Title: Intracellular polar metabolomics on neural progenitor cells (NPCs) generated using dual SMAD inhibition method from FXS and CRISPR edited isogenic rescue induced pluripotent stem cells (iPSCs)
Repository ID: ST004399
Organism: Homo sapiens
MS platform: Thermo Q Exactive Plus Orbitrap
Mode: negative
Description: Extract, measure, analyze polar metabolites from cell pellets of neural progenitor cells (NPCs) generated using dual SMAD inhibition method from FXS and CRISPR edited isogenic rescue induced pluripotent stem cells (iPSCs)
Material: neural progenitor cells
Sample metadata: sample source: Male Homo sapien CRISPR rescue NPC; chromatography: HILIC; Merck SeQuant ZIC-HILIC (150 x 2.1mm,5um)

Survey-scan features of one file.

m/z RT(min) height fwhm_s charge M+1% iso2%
172.957 13.02 1.8e7 43 - - -
232.925 13.05 3.5e6 188 - - -
125.023 13.10 2.6e6 38 - - -
94.979 13.17 2.2e7 7 - - -
94.979 13.41 2.0e7 17 - - -
341.109 13.43 1.1e6 3 1 11 -
154.946 13.53 6.2e6 9 - - -
112.936 13.53 2.6e6 12 - - -
94.979 13.55 1.9e7 6 - - -
292.892 13.70 1.5e6 200 - - -
172.957 13.72 1.6e7 23 - - -
154.946 13.72 6.1e6 10 - - -
76.969 13.72 5.1e6 4 - - -
94.979 13.75 2.1e7 13 - - -
125.023 13.75 2.7e6 9 - - -
310.902 13.75 1.1e6 199 - - -
76.969 13.84 4.8e6 10 - - -
76.969 13.94 4.9e6 13 - - -
94.979 13.96 2.1e7 10 - - -
172.957 13.96 1.6e7 10 - - -
145.051 14.03 1.3e6 40 - - -
161.045 14.06 7.0e6 25 - - -
94.979 14.08 2.0e7 12 - - -
172.957 14.18 1.6e7 14 - - -
76.969 14.25 4.7e6 19 - - -
208.934 14.37 1.5e6 6 - - -
76.969 14.49 4.6e6 9 - - -
94.979 14.52 2.0e7 7 - - -
161.045 14.52 6.8e6 74 - - -
76.969 14.61 4.5e6 6 - - -
94.979 14.64 1.9e7 12 - - -
76.969 14.73 4.4e6 7 - - -
94.979 14.76 1.9e7 4 - - -
154.946 14.88 5.0e6 13 - - -
76.969 14.93 4.3e6 7 - - -
94.979 14.95 1.9e7 13 - - -
154.946 15.00 5.2e6 9 - - -
94.979 15.24 1.9e7 13 - - -
76.969 15.34 4.4e6 14 - - -
154.946 15.39 4.8e6 10 - - -
94.979 15.41 1.9e7 10 - - -
161.045 15.53 6.1e6 10 - - -
154.946 15.53 4.6e6 7 - - -
94.979 15.55 1.8e7 9 - - -
154.946 15.63 4.3e6 17 - - -
406.903 15.72 3.0e6 163 - - -
94.979 15.87 1.8e7 19 - - -
94.992 16.06 1.1e6 19 - - -
94.979 16.16 1.7e7 9 - - -
94.979 16.30 1.7e7 12 - - -
